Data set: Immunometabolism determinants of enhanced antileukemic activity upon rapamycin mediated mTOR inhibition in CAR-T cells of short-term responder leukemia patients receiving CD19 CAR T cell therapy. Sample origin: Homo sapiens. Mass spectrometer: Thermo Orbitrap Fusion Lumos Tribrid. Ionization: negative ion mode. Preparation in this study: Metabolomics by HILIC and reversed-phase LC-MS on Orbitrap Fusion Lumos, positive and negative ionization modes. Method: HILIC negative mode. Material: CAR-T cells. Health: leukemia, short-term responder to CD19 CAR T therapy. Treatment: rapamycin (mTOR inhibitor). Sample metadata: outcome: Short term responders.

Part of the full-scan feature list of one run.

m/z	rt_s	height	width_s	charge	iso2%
734.537	132	5.6e4	8	-	-
116.933	132	1.4e5	14	-	-
288.010	132	8.5e4	7	-	-
114.920	132	5.1e4	8	-	-
758.580	133	1.6e5	6	-	-
698.559	133	1.4e5	5	-	-
287.970	133	6.8e4	5	-	-
173.004	133	6.7e4	70	-	-
229.108	133	6.2e4	45	-	-
114.921	134	5.2e4	7	-	-
305.987	134	4.9e4	74	-	-
379.252	134	1.2e5	75	-	-
142.020	134	9.9e4	186	-	-
275.150	134	5.6e4	18	-	-
125.036	134	4.9e4	16	-	-
214.145	135	1.7e5	8	-	-
83.025	135	1.3e5	32	-	-
201.077	135	6.5e4	80	-	-
112.999	136	2.5e5	9	-	-
232.925	136	1.8e5	73	-	-
96.970	136	9.7e4	159	-	-
329.153	136	7.1e4	80	-	-
401.034	136	5.7e4	22	-	-
88.015	136	5.4e4	38	-	-
229.145	137	9.9e4	41	-	-
286.888	137	4.2e4	41	-	-
116.972	137	9.6e4	69	-	-
317.161	137	5.0e4	93	-	-
237.109	138	1.1e5	326	-	-
268.130	138	5.5e4	80	-	-
365.267	138	1.5e5	79	-	-
256.961	138	1.2e5	67	-	-
313.239	138	7.5e4	74	-	-
299.044	138	4.3e4	26	-	-
285.888	139	1.7e5	112	-	-
145.051	139	1.2e5	37	-	-
299.027	139	6.3e4	54	-	-
127.077	139	5.1e4	55	-	-
217.108	139	4.9e4	78	-	-
196.994	140	1.7e5	197	-	-
118.927	140	3.6e5	155	-	-
116.010	140	1.3e5	50	-	-
104.010	140	8.6e4	96	-	-
88.004	140	7.0e4	77	-	-
216.854	141	1.2e5	128	-	-
271.963	141	1.1e5	83	-	-
114.921	141	4.4e4	3	-	-
366.271	141	4.1e4	48	-	-
249.150	141	4.8e4	4	-	-
112.989	142	1.6e5	3	-	-
116.933	142	1.7e5	15	-	-
341.966	142	1.2e5	66	-	-
288.010	142	1.1e5	7	-	-
263.940	143	4.3e5	84	-	-
375.179	143	1.0e5	72	-	-
432.954	144	8.4e4	149	-	-
120.020	144	6.1e4	20	-	-
333.156	144	5.4e4	50	-	-
114.921	145	5.7e4	14	-	-
116.925	145	1.2e5	7	-	-
116.933	146	1.5e5	7	-	-
474.964	146	1.1e5	145	-	-
288.029	146	5.3e4	25	-	-
238.913	146	5.0e4	60	-	-
787.512	146	4.6e4	16	-	-
419.257	146	2.9e5	7	-	-
112.990	146	1.4e5	26	-	-
310.202	146	8.0e4	326	-	-
351.221	146	6.3e4	42	-	-
293.195	146	4.1e4	19	-	-
102.010	147	4.8e5	4	-	-
248.080	147	1.9e5	84	-	-
220.147	147	1.8e5	336	-	-
113.994	148	8.9e4	115	-	-
116.933	148	1.3e5	5	-	-
158.947	148	1.1e5	22	-	-
420.261	148	7.5e4	8	-	-
264.940	148	7.5e4	86	-	-
278.185	148	5.7e4	68	-	-
283.963	148	5.2e4	85	-	-
222.158	151	1.1e5	329	-	-
195.045	152	1.7e5	212	-	-
112.991	152	1.1e5	4	-	-
226.109	152	5.1e4	329	-	-
744.558	152	4.9e4	6	-	-
287.970	153	6.8e4	5	-	-
125.097	153	5.2e4	19	-	-
114.949	154	1.9e5	202	-	-
391.226	154	1.5e5	9	-	-
116.924	154	9.2e4	20	-	-
786.509	154	7.6e4	21	-	-
158.931	154	7.3e4	27	-	-
114.921	154	5.3e4	8	-	-
299.958	154	4.3e4	70	-	-
192.023	154	4.2e4	22	-	-
788.524	155	7.9e4	25	-	-
180.038	156	5.0e4	13	-	-
172.088	156	4.6e4	26	-	-
270.252	156	4.2e4	10	-	-
243.160	156	1.5e5	30	-	-
764.524	156	8.9e4	20	1	-
186.114	156	8.0e4	41	-	-
790.540	156	6.1e4	26	-	-
72.000	156	5.3e4	342	-	-
213.077	156	5.0e4	85	-	-
116.933	157	1.6e5	13	-	-
187.098	157	1.2e5	69	-	-
216.078	157	4.8e4	20	-	-
133.051	157	4.2e4	47	-	-
112.981	158	8.4e4	3	-	-
116.925	158	8.0e4	4	-	-
158.933	158	7.0e4	4	-	-
287.979	159	3.1e5	62	-	-
741.528	159	1.8e5	33	-	-
145.087	159	8.5e4	24	-	-
241.072	159	5.9e4	32	-	-
150.056	160	1.3e5	19	-	-
227.093	160	8.3e4	45	-	-
315.989	160	4.1e4	15	-	-
356.104	161	7.2e4	10	-	-
185.004	161	5.3e4	23	-	-
298.015	161	5.1e4	18	-	-
105.019	161	4.9e4	37	-	-
147.030	162	4.2e5	24	-	-
206.155	162	9.3e4	373	-	-
227.129	162	1.0e5	27	-	-
114.920	162	5.7e4	7	-	-
149.061	163	3.0e5	11	-	-
349.106	163	1.1e5	11	-	-
150.064	163	6.2e4	12	-	-
111.031	163	4.4e4	50	-	-
313.129	163	2.8e5	12	1	-
102.028	163	2.2e5	15	-	-
287.970	163	7.9e4	7	-	-
485.000	163	7.9e4	94	-	-
158.061	163	7.6e4	29	-	-
738.509	163	6.6e4	32	-	-
225.150	163	4.7e4	11	-	-
86.025	164	1.4e5	57	-	-
183.006	164	1.3e5	24	-	-
288.010	164	1.0e5	46	-	-
100.004	164	6.3e4	38	-	-
255.124	164	5.1e4	36	-	-
130.059	165	1.4e5	21	-	-
144.046	165	1.4e5	36	-	-
135.060	165	1.2e5	13	-	-
266.161	165	7.8e4	20	-	-
211.059	165	6.1e4	20	-	-
244.976	165	4.1e4	25	-	-
236.971	165	4.9e4	80	-	-
295.085	165	4.4e4	47	-	-
72.993	166	2.4e5	133	-	-
241.083	166	7.2e4	11	-	-
163.941	166	6.7e4	36	-	-
210.884	167	5.2e4	25	-	-
164.035	167	4.2e4	10	-	-
166.015	167	4.2e4	12	-	-
93.009	167	2.8e5	14	-	-
116.925	167	9.5e4	7	-	-
112.982	167	8.6e4	5	-	-
112.981	167	8.2e4	7	-	-
121.014	167	4.2e4	17	-	-
123.902	168	5.3e5	34	-	-
118.933	168	1.1e5	145	-	-
187.134	168	4.4e4	17	-	-
740.525	169	4.3e5	31	-	-
223.798	169	2.0e5	28	-	-
136.863	169	1.5e5	28	-	-
120.057	169	8.3e4	21	-	-
121.972	169	5.3e4	24	-	-
114.921	170	6.5e4	7	-	-
246.984	170	5.0e4	65	-	-
112.988	170	1.3e5	7	-	-
187.061	170	5.1e4	191	-	-
299.114	170	4.9e4	10	-	-
249.186	170	4.9e4	91	-	-
216.086	170	4.7e4	5	-	-
116.925	171	1.0e5	4	-	-
112.981	171	7.5e4	4	-	-
750.545	172	8.1e4	15	1	-
254.961	172	6.0e4	71	-	-
248.582	172	5.4e4	96	-	-
165.019	173	3.3e5	53	-	-
479.161	173	4.5e4	8	-	-
160.937	173	2.4e5	61	-	-
116.924	173	7.8e4	4	-	-
214.021	173	7.1e4	49	-	-
159.887	173	5.0e4	17	-	-
117.019	174	2.8e5	87	-	-
146.046	174	1.0e5	49	-	-
214.833	174	7.7e4	20	-	-
245.845	174	7.0e4	25	-	-
134.865	174	4.2e5	28	-	-
180.957	174	3.1e5	172	-	-
172.958	174	3.0e5	85	-	-
125.900	174	2.4e5	32	-	-
149.945	174	2.2e5	272	-	-
116.934	174	2.0e5	17	-	-
221.801	174	1.6e5	22	-	-
225.796	174	1.1e5	23	-	-
135.971	174	9.5e4	160	-	-
136.967	174	8.9e4	89	-	-
127.897	174	7.8e4	29	-	-
240.036	174	7.7e4	56	-	-
114.920	174	6.7e4	5	-	-
212.835	174	6.2e4	21	-	-
115.015	174	5.9e4	10	-	-
147.947	175	4.6e5	276	-	-
201.958	175	4.0e5	279	-	-
241.996	175	2.2e5	95	-	-
775.551	175	8.0e4	12	1	-
215.129	175	7.4e4	80	-	-
74.033	175	4.1e4	13	-	-
160.937	175	2.4e5	4	-	-
722.514	175	1.0e5	15	1	-
773.535	175	5.1e4	5	-	-
283.283	175	4.2e4	23	-	-
341.180	176	6.8e4	33	-	-
762.539	176	6.4e4	34	-	-
242.498	176	5.6e4	85	-	-
126.905	176	4.9e4	12	-	-
163.133	178	2.6e5	22	-	-
158.946	178	8.8e4	38	-	-
114.920	178	6.1e4	9	-	-
105.960	178	5.5e4	23	-	-
232.979	178	4.1e4	14	-	-
216.078	178	4.0e4	8	-	-
215.014	178	3.7e5	66	-	-
136.122	178	3.1e5	23	-	-
112.989	178	1.4e5	9	-	-
247.843	178	7.7e4	22	-	-
116.010	179	1.5e5	117	-	-
243.180	179	4.2e4	12	-	-
237.062	180	3.1e5	64	-	-
202.958	180	5.2e4	94	-	-
122.084	180	4.6e4	29	-	-
747.520	180	2.8e5	13	1	14
160.937	180	2.4e5	8	-	-
325.166	180	5.1e4	97	-	-
285.979	181	1.1e5	60	-	-
116.933	182	1.9e5	7	-	-
121.078	182	8.9e4	19	-	-
164.051	182	4.9e4	3	-	-
90.028	182	4.9e4	70	-	-
88.015	182	4.5e4	18	-	-
178.044	183	5.1e4	51	-	-
112.981	183	8.5e4	4	-	-
120.071	183	6.9e4	14	-	-
214.030	183	5.8e4	30	-	-
373.045	183	4.1e4	29	-	-
247.119	184	5.1e4	13	-	-
288.024	185	5.5e4	117	-	-
299.958	185	4.5e4	15	-	-
204.086	185	2.5e5	26	-	-
341.107	185	5.2e4	24	-	-
239.053	185	4.5e4	22	-	-
133.085	186	2.7e5	29	1	-
116.934	186	2.0e5	6	-	-
212.033	186	1.5e5	36	-	-
112.989	186	1.3e5	7	-	-
177.075	187	1.7e5	26	-	-
180.034	187	8.7e4	203	-	-
222.049	187	5.0e4	56	-	-
158.931	188	6.7e4	4	-	-
267.748	189	1.1e5	28	-	-
269.746	189	8.6e4	28	-	-
258.782	189	5.4e4	27	-	-
265.750	189	5.0e4	27	-	-
172.040	189	4.9e4	72	-	-
182.811	189	4.7e4	25	-	-
114.920	189	4.5e4	5	-	-
119.065	189	4.3e4	10	-	-
116.035	190	3.9e5	32	-	-
180.813	190	2.2e5	27	-	-
158.942	190	6.7e4	4	-	-
164.050	190	4.8e4	23	-	-
163.897	192	6.6e4	19	-	-
176.817	193	2.8e5	29	-	-
255.983	193	1.6e5	16	-	-
186.114	193	1.0e5	22	-	-
176.056	194	2.2e5	32	-	-
179.844	194	6.7e4	18	-	-
313.696	194	6.4e4	19	-	-
220.767	194	2.9e5	17	-	-
257.981	194	1.7e5	16	-	-
114.920	194	4.1e4	7	-	-
257.734	195	7.2e4	20	-	-
267.949	195	6.4e4	17	-	-
160.843	195	5.1e4	14	-	-
298.047	195	4.2e4	10	-	-
200.862	195	1.7e5	22	-	-
303.681	195	7.8e4	14	-	-
182.825	195	7.3e4	13	-	-
301.683	195	5.8e4	14	-	-
305.679	195	4.3e4	9	-	-
180.842	196	5.4e5	17	-	-
224.763	196	4.8e5	18	-	-
256.967	196	4.1e5	18	1	97
309.897	196	1.8e5	19	-	-
171.848	196	1.8e5	21	-	-
307.900	196	1.8e5	18	-	-
273.976	196	1.1e5	13	-	-
311.698	196	6.5e4	17	-	-
259.731	196	6.2e4	20	-	-
160.922	196	4.9e4	16	-	-
167.852	196	4.5e5	21	-	-
202.860	196	2.4e5	22	-	-
158.947	196	8.9e4	23	-	-
373.102	196	7.8e4	19	-	-
461.313	196	6.6e4	56	-	-
162.920	196	5.2e4	19	-	-
218.896	196	4.5e4	8	-	-
178.815	197	4.5e5	28	-	-
226.761	197	1.1e5	18	-	-
204.858	197	7.8e4	20	-	-
375.100	197	7.7e4	21	-	-
181.842	197	6.6e4	15	-	-
744.558	197	4.2e4	11	-	-
271.978	198	1.1e5	15	-	-
339.327	198	4.0e4	25	-	-
165.894	198	6.8e4	16	-	-
114.920	198	5.0e4	10	-	-
137.036	199	8.4e4	26	-	-
78.921	200	1.2e5	16	-	-
71.014	201	2.4e5	60	-	-
375.031	201	5.1e4	26	-	-
116.934	203	1.7e5	13	-	-
160.937	203	2.2e5	29	-	-
114.028	203	1.2e5	59	-	-
346.000	203	9.4e4	53	-	-
214.145	204	4.3e4	42	-	-
126.905	204	4.2e4	19	-	-
287.979	205	2.3e5	14	-	-
299.958	205	4.0e4	10	-	-
112.981	206	8.3e4	3	-	-
116.923	206	7.8e4	3	-	-
111.045	206	4.6e4	55	-	-
242.967	206	4.2e4	20	-	-
149.046	207	5.1e5	60	1	-
287.970	207	5.9e4	21	-	-
114.920	207	5.8e4	16	-	-
137.028	207	5.4e4	45	-	-
230.025	207	5.1e4	43	-	-
96.009	207	4.7e4	75	-	-
85.030	208	5.2e5	45	-	-
421.273	208	5.5e4	11	-	-
124.122	208	4.3e4	88	-	-
151.040	209	1.0e5	174	-	-
158.947	209	8.3e4	10	-	-
342.091	210	2.2e5	58	-	-
130.931	210	2.0e5	39	-	-
112.990	210	1.3e5	5	-	-
288.010	210	8.9e4	7	-	-
220.046	210	7.6e4	21	-	-
245.103	210	7.6e4	137	-	-
449.150	210	6.4e4	15	-	-
288.030	210	4.3e4	9	-	-
789.509	210	7.9e4	21	-	-
793.538	210	4.6e4	9	-	-
278.185	210	4.4e4	27	-	-
172.088	210	4.3e4	20	-	-
131.071	211	1.5e5	40	-	-
255.047	211	9.0e4	34	-	-
133.051	211	4.6e4	36	-	-
187.134	211	4.1e4	12	-	-
341.270	211	4.1e4	31	-	-
182.955	211	1.4e5	71	-	-
325.166	211	4.1e4	21	-	-
239.067	212	6.9e4	260	-	-
158.931	213	6.3e4	8	-	-
88.012	213	5.9e4	60	-	-
164.037	213	5.3e4	4	-	-
283.246	213	4.2e4	12	-	-
97.041	214	4.7e4	35	-	-
216.078	214	4.2e4	36	-	-
116.934	214	1.8e5	14	-	-
85.030	215	4.5e5	20	-	-
134.865	215	3.2e5	91	-	-
228.028	215	1.3e5	41	-	-
136.048	215	7.3e4	61	-	-
142.944	215	4.2e4	31	-	-
221.801	216	1.3e5	47	-	-
288.010	216	1.0e5	18	-	-
158.945	216	9.3e4	3	-	-
143.035	216	5.3e4	329	-	-
174.056	216	4.6e4	88	-	-
328.168	216	4.4e4	47	-	-
201.906	216	4.3e4	29	-	-
122.033	216	4.1e5	115	-	-
225.796	216	1.1e5	48	-	-
103.957	218	1.9e5	176	-	-
114.921	218	5.3e4	10	-	-
210.884	219	4.4e4	53	-	-
295.085	219	4.0e4	87	-	-
182.013	221	5.0e4	20	-	-
158.947	221	7.5e4	9	-	-
212.835	221	7.1e4	34	-	-
214.833	221	6.6e4	46	-	-
791.524	221	5.9e4	45	-	-
303.961	222	4.4e4	35	-	-
